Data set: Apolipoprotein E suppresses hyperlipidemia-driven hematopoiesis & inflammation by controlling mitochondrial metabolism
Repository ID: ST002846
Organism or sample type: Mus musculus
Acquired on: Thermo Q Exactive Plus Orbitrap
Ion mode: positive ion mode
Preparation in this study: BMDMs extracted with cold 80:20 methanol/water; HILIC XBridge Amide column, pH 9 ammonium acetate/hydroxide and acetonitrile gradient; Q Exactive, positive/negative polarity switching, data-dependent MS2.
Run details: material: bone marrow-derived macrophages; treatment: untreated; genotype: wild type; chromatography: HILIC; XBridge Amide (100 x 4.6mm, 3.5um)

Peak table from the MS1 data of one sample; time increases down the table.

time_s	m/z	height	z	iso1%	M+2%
799	393.2091	7.0e4	-	-	-
800	259.9230	6.2e4	-	-	-
804	84.0573	5.2e4	-	-	-
805	223.0747	1.0e5	-	-	-
805	225.1321	7.9e4	-	-	-
807	198.0275	3.7e5	-	-	-
807	219.1340	1.9e5	-	-	-
807	165.0136	1.3e5	-	-	-
807	220.0094	8.9e4	-	-	-
807	320.1088	6.6e4	-	-	-
807	303.0476	6.0e4	-	-	-
807	204.1475	6.0e4	-	-	-
807	433.1220	5.9e4	-	-	-
809	340.0808	1.3e5	-	-	-
809	147.9980	4.9e4	-	-	-
811	263.0875	7.4e5	1	11	-
811	285.0693	1.8e5	-	-	-
811	348.0428	6.8e4	-	-	-
811	307.0511	5.2e4	-	-	-
812	84.0571	6.1e4	-	-	-
812	338.0650	5.4e4	-	-	-
814	304.0791	1.5e6	1	8	-
814	326.0610	3.6e5	1	9	-
814	342.0348	6.4e4	-	-	-
814	199.1442	6.1e4	-	-	-
816	236.9982	7.2e5	1	7	-
816	252.9721	3.0e5	-	-	-
816	316.0512	2.5e5	-	-	-
816	399.1442	2.2e5	1	22	-
816	297.0067	1.6e5	-	-	-
816	258.9801	1.4e5	-	-	-
816	331.0070	1.2e5	-	-	-
816	320.1190	1.1e5	-	-	-
816	275.0249	1.1e5	-	-	-
816	314.1113	9.1e4	-	-	-
816	274.9539	7.7e4	-	-	-
816	205.1184	7.0e4	-	-	-
816	378.0167	6.0e4	-	-	-
816	297.0564	5.4e4	-	-	-
816	286.0687	5.2e4	-	-	-
817	165.0510	1.5e6	-	-	-
817	249.0718	1.5e6	1	7	-
817	298.1372	5.7e5	1	12	-
817	186.0163	2.1e5	-	-	-
817	338.0762	1.8e5	-	-	-
817	271.0537	1.7e5	-	-	-
817	199.9990	1.7e5	-	-	-
817	291.1298	1.3e5	-	-	-
817	293.0356	8.6e4	-	-	-
817	295.1498	8.2e4	-	-	-
817	318.9885	5.6e4	-	-	-
817	287.0272	5.5e4	-	-	-
817	315.0674	4.9e4	-	-	-
817	289.9812	4.7e4	-	-	-
819	351.0617	5.7e4	-	-	-
822	96.9218	3.4e5	-	-	-
822	114.8927	4.9e4	-	-	-
824	309.1655	3.7e5	-	-	-
824	184.0632	1.5e5	-	-	-
824	532.1871	1.2e5	-	-	-
824	184.0613	7.1e4	-	-	-
824	357.1225	6.1e4	-	-	-
824	438.2080	6.1e4	-	-	-
824	84.0572	6.0e4	-	-	-
824	331.1475	5.3e4	-	-	-
826	426.9910	7.2e4	-	-	-
826	278.0635	7.0e4	-	-	-
826	306.0933	5.4e4	-	-	-
828	422.0359	2.2e5	-	-	-
828	326.0139	7.7e4	-	-	-
828	279.9879	7.0e4	-	-	-
828	266.0111	6.3e4	-	-	-
828	418.1564	6.1e4	-	-	-
829	184.0648	3.3e5	-	-	-
829	347.0743	1.7e5	-	-	-
829	304.0320	1.1e5	-	-	-
829	206.0650	5.2e4	-	-	-
831	228.0372	4.4e5	-	-	-
831	288.0583	3.5e5	-	-	-
831	367.1391	3.1e5	-	-	-
831	325.0923	2.6e5	-	-	-
831	244.0113	2.3e5	-	-	-
831	612.1268	2.0e5	1	32	-
831	310.0403	1.3e5	-	-	-
831	389.1212	1.1e5	-	-	-
831	185.0707	9.8e4	-	-	-
831	323.0678	5.8e4	-	-	-
831	262.0506	5.6e4	-	-	-
831	124.9998	5.2e4	-	-	-
831	364.0437	4.9e4	-	-	-
831	307.0901	4.9e4	-	-	-
831	457.1609	4.9e4	-	-	-
831	634.1082	4.9e4	-	-	-
833	184.0820	2.3e5	-	-	-
833	264.0140	1.6e5	-	-	-
833	369.0560	6.9e4	-	-	-
833	83.0629	6.3e4	-	-	-
833	285.9957	6.1e4	-	-	-
833	282.0414	5.6e4	-	-	-
833	184.1650	4.7e4	-	-	-
834	184.0667	1.8e5	-	-	-
840	606.0837	9.6e4	-	-	-
841	290.1461	1.5e5	-	-	-
841	278.9555	7.4e4	-	-	-
845	114.0663	1.3e6	-	-	-
845	433.1214	7.7e4	-	-	-
845	261.0371	5.3e4	-	-	-
852	149.1285	4.7e5	-	-	-
852	599.1861	2.2e5	1	26	-
852	262.1399	1.8e5	-	-	-
852	621.1672	5.8e4	-	-	-
853	160.9015	6.9e4	-	-	-
857	449.0769	9.6e5	1	14	6
857	205.1546	2.6e5	-	-	-
857	465.0517	2.1e5	1	18	18
857	471.0590	1.9e5	-	-	-
857	493.0413	6.6e4	-	-	-
858	598.0677	1.7e5	-	-	-
858	483.0147	9.6e4	-	-	-
858	487.0339	8.3e4	-	-	-
858	404.0250	7.9e4	-	-	-
864	375.2235	1.1e5	-	-	-
864	319.1609	5.3e4	-	-	-
865	189.1346	5.4e5	1	8	-
865	392.0948	5.4e4	-	-	-
865	223.0084	5.2e4	-	-	-
870	268.1631	6.7e4	-	-	-
870	187.1076	4.7e4	-	-	-
872	116.0706	1.4e6	-	-	-
872	219.0829	2.9e5	-	-	-
872	70.0652	1.9e5	-	-	-
872	235.0568	1.8e5	-	-	-
872	175.1078	1.7e5	-	-	-
872	175.1027	9.3e4	-	-	-
872	282.1786	8.7e4	-	-	-
872	243.0741	7.8e4	-	-	-
872	179.0904	6.6e4	-	-	-
872	255.0594	6.5e4	-	-	-
872	102.0743	6.5e4	-	-	-
872	589.1473	6.1e4	-	-	-
872	218.1861	5.4e4	-	-	-
872	105.0387	5.0e4	-	-	-
874	242.6420	2.9e5	2	24	-
874	484.2761	1.7e5	-	-	-
874	175.0923	1.5e5	-	-	-
874	124.0240	1.3e5	-	-	-
874	371.2120	6.0e4	-	-	-
874	314.1132	6.0e4	-	-	-
876	60.0447	1.1e6	-	-	-
876	175.1104	1.0e6	-	-	-
876	175.1252	4.8e5	-	-	-
876	175.1291	3.8e5	-	-	-
876	175.1055	2.0e5	-	-	-
876	175.1440	1.7e5	-	-	-
876	261.1941	1.5e5	-	-	-
876	175.0330	1.4e5	-	-	-
876	567.9392	1.3e5	-	-	-
876	444.0311	1.1e5	-	-	-
876	586.9754	9.4e4	-	-	-
876	201.0721	7.4e4	-	-	-
876	214.6468	7.2e4	-	-	-
876	132.0769	5.3e4	-	-	-
876	189.0689	5.1e4	-	-	-
877	176.1164	1.6e6	1	5	-
877	101.0710	1.3e6	-	-	-
877	114.0662	1.3e6	-	-	-
877	529.9859	1.3e6	1	14	4
877	525.0295	9.9e5	1	11	-
877	213.0747	6.3e5	1	7	-
877	570.9984	5.1e5	1	30	23
877	130.0974	3.9e5	-	-	-
877	206.0273	3.7e5	-	-	-
877	158.0925	3.4e5	-	-	-
877	682.1129	3.3e5	1	24	-
877	551.9675	2.4e5	-	-	-
877	179.1282	2.1e5	-	-	-
877	208.0752	1.3e5	-	-	-
877	546.9987	1.1e5	-	-	-
877	349.2303	1.1e5	-	-	-
877	260.1858	1.1e5	-	-	-
877	704.0929	9.5e4	-	-	-
877	589.0086	9.4e4	-	-	-
877	227.0696	9.4e4	-	-	-
877	196.0040	9.2e4	-	-	-
877	257.1092	8.7e4	-	-	-
877	184.0621	8.5e4	-	-	-
877	649.0206	8.5e4	-	-	-
877	200.9966	6.6e4	-	-	-
877	242.0528	6.3e4	-	-	-
877	174.1319	5.8e4	-	-	-
877	218.0334	5.5e4	-	-	-
877	190.1074	5.4e4	-	-	-
877	142.0344	5.1e4	-	-	-
879	175.1111	9.1e5	-	-	-
879	175.1127	7.6e5	-	-	-
879	175.1269	7.2e5	-	-	-
879	545.9593	3.5e5	1	13	-
879	261.1309	2.3e5	-	-	-
879	558.1594	1.7e5	-	-	-
879	589.9925	1.3e5	-	-	-
